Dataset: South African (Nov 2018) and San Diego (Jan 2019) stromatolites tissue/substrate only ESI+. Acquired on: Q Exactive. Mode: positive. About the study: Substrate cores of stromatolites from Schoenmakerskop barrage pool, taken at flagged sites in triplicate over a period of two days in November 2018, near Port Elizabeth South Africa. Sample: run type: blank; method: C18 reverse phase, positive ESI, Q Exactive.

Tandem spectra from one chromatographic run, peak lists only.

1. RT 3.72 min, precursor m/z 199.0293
mz,intensity
78.9972,7
97.0076,15
106.9919,63
125.0024,100
130.0079,2
148.0182,3
158.0028,65
176.0132,32

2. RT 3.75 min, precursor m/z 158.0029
mz,intensity
78.9971,15
97.0075,40
106.9918,66
125.0024,100
130.0076,3
148.0182,3
158.0027,3

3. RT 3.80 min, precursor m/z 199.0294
mz,intensity
78.9971,7
97.0075,16
106.9918,64
125.0024,100
130.0077,2
148.0185,3
158.0027,65
158.1541,2
176.0132,32

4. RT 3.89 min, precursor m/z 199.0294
mz,intensity
78.9972,6
97.0075,17
106.9919,67
125.0024,100
130.0076,2
148.0182,3
158.0028,64
158.1538,5
176.0132,30

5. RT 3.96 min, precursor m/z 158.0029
mz,intensity
78.9971,15
97.0076,41
102.0912,4
106.9918,65
125.0024,100
130.0077,3
148.0183,3
158.0028,3

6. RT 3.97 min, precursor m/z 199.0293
mz,intensity
78.9971,7
97.0075,16
106.9919,63
125.0024,100
130.0078,3
148.0183,3
158.0027,66
176.0132,31

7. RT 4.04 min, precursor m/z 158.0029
mz,intensity
78.9971,15
97.0075,42
102.0913,3
106.9919,64
125.0024,100
130.0079,3
148.0183,4
158.0028,3

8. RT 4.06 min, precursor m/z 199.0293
mz,intensity
78.9971,7
97.0076,15
106.9918,63
125.0024,100
130.0075,3
148.0185,3
158.0027,67
176.0132,33

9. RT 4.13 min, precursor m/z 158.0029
mz,intensity
78.9971,15
97.0075,40
102.0912,2
106.9918,65
125.0024,100
130.0080,3
148.0182,3
158.0026,3

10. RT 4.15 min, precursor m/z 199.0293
mz,intensity
78.9971,7
97.0075,15
106.9918,63
125.0024,100
130.0079,2
148.0183,3
158.0027,61
176.0132,30

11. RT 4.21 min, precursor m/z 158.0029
mz,intensity
78.9971,15
97.0075,42
102.0911,3
106.9918,64
125.0024,100
130.0078,3
148.0183,4
158.0030,3

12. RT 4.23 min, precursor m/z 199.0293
mz,intensity
78.9971,8
97.0076,15
106.9919,64
125.0024,100
130.0079,2
148.0185,4
158.0028,64
176.0133,30

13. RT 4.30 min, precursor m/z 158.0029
mz,intensity
78.9972,16
97.0075,40
102.0912,2
106.9918,64
125.0024,100
130.0077,3
148.0183,4
158.0028,3

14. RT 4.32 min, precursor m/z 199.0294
mz,intensity
78.9972,6
97.0076,16
106.9919,67
125.0024,100
148.0182,3
158.0028,62
176.0132,30

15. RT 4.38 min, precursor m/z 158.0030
mz,intensity
78.9972,14
97.0076,38
102.0912,2
106.9919,65
125.0024,100
130.0078,3
148.0184,3
158.0031,3

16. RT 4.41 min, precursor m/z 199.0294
mz,intensity
78.9971,7
97.0075,16
106.9918,64
125.0024,100
130.0074,2
148.0184,3
158.0027,61
176.0131,31

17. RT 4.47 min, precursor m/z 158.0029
mz,intensity
78.9972,14
97.0076,41
102.0912,3
106.9919,67
125.0024,100
130.0078,2
148.0186,4
158.0028,2

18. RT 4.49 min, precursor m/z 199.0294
mz,intensity
78.9972,8
97.0076,17
106.9918,68
125.0024,100
130.0078,3
148.0181,3
158.0027,65
176.0132,31

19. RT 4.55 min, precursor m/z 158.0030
mz,intensity
78.9972,14
97.0076,39
102.0912,3
106.9919,65
125.0024,100
130.0080,3
148.0182,4
158.0031,3

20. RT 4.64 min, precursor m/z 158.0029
mz,intensity
78.9972,14
97.0076,41
102.0913,4
106.9919,65
125.0024,100
130.0081,3
148.0182,3
158.0030,3

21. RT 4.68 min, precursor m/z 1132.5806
mz,intensity
86.0600,4
88.0391,4
88.0756,4
91.0542,100
98.0601,5
100.0755,4
112.0756,3
117.0700,2
132.0809,2
134.0961,3
158.0962,2
159.1127,2
171.1127,6
176.1069,6
188.1066,3
199.1075,2
217.1184,5
220.1329,2
295.1657,6
306.1570,2
307.1653,7
309.1813,2
546.2792,5
558.2805,15
1132.5784,12

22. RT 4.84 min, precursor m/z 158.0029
mz,intensity
78.9971,16
97.0075,41
102.0913,4
106.9918,66
125.0024,100
130.0076,4
148.0183,3
158.0027,3

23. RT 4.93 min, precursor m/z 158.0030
mz,intensity
78.9972,14
97.0076,41
102.0913,4
106.9918,67
125.0024,100
130.0079,2
148.0179,3
158.0030,2

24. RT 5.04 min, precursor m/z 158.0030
mz,intensity
78.9971,14
97.0075,43
102.0912,4
106.9918,68
125.0023,100
130.0079,4
148.0185,4
158.0024,3

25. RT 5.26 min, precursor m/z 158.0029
mz,intensity
78.9972,18
97.0075,41
102.0912,7
106.9918,63
125.0024,100
130.0078,3
148.0180,4
158.0023,3

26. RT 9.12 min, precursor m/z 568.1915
mz,intensity
76.0709,4
91.0574,42
142.0580,4
167.0550,24
223.0638,27
225.0425,13
237.0790,71
239.0940,4
268.9768,4
281.0508,11
283.0295,5
285.0091,35
297.0818,5
299.0613,100
344.9742,7
355.0698,64
359.0277,9
371.1024,19
373.0796,5
415.0363,5
429.9329,4
521.4620,4

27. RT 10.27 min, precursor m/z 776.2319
mz,intensity
91.0573,58
149.0448,12
167.0551,25
185.0856,5
223.0628,30
225.0426,27
239.0935,4
268.9779,5
281.0508,11
285.0092,61
297.0822,8
299.0613,80
341.0172,6
344.9787,6
355.0692,100
359.0278,63
371.1007,22
373.0812,6
429.0894,22
447.3466,5
679.0503,5

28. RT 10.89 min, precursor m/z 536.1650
mz,intensity
91.0573,11
149.0446,15
167.0552,30
221.0842,2
223.0634,4
225.0425,5
239.0947,8
281.0506,12
283.0302,7
299.0613,100
344.9760,16
359.0279,8
415.0362,12
503.1060,5

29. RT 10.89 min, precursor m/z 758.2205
mz,intensity
91.0573,32
149.0448,17
167.0552,36
221.0845,8
225.0428,19
239.0947,25
268.9776,2
281.0503,11
283.0290,6
285.0094,10
299.0614,100
341.0176,3
342.9974,4
344.9756,18
355.0695,15
359.0280,38
415.0354,14
429.0886,15
503.1100,6

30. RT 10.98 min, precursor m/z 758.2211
mz,intensity
86.9129,4
91.0574,30
149.0337,4
149.0437,18
167.0554,39
221.0841,7
225.0427,16
239.0945,24
281.0507,10
283.0320,4
285.0096,10
299.0613,100
344.9765,18
355.0694,11
359.0280,38
366.1951,4
415.0365,16
429.0892,11
446.2961,4
492.0721,4
503.1064,8
657.1372,4

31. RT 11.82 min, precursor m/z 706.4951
mz,intensity
212.9917,5
316.9307,5
327.0765,12
331.6704,5
334.8389,4
383.1417,32
418.7311,4
439.2035,61
495.2654,100
551.3268,59
607.3893,54
663.4517,35

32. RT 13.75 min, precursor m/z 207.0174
mz,intensity
115.9639,100
116.9717,6
133.9744,24
156.9905,5
165.1133,3
165.9908,9
184.0013,13

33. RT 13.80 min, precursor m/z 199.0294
mz,intensity
78.9971,7
97.0075,16
106.9919,64
125.0024,100
130.0077,3
148.0186,4
158.0027,59
176.0132,30

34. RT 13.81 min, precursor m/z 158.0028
mz,intensity
78.9971,16
97.0075,41
106.9918,65
125.0024,100
130.0078,3
148.0182,4
158.0026,3

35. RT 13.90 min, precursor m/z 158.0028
mz,intensity
78.9971,14
97.0075,41
106.9918,67
111.9681,6
125.0024,100
129.9786,2
130.0077,2
148.0182,2
158.0024,2

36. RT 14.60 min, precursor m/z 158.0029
mz,intensity
78.9971,16
97.0075,41
106.9918,68
111.9683,3
125.0024,100
158.0027,3

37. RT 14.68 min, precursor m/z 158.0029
mz,intensity
78.9971,15
97.0075,41
106.9918,66
111.9682,2
125.0024,100
130.0076,2
148.0184,2
158.0027,3

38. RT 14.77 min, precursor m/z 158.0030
mz,intensity
78.9972,15
97.0076,43
106.9919,67
111.9682,2
125.0024,100
158.0029,3

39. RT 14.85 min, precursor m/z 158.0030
mz,intensity
78.9972,14
97.0076,39
106.9919,63
125.0025,100
148.0183,2
158.0029,3

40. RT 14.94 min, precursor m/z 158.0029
mz,intensity
78.9972,16
97.0076,38
106.9919,65
111.9682,2
125.0024,100
158.0026,3
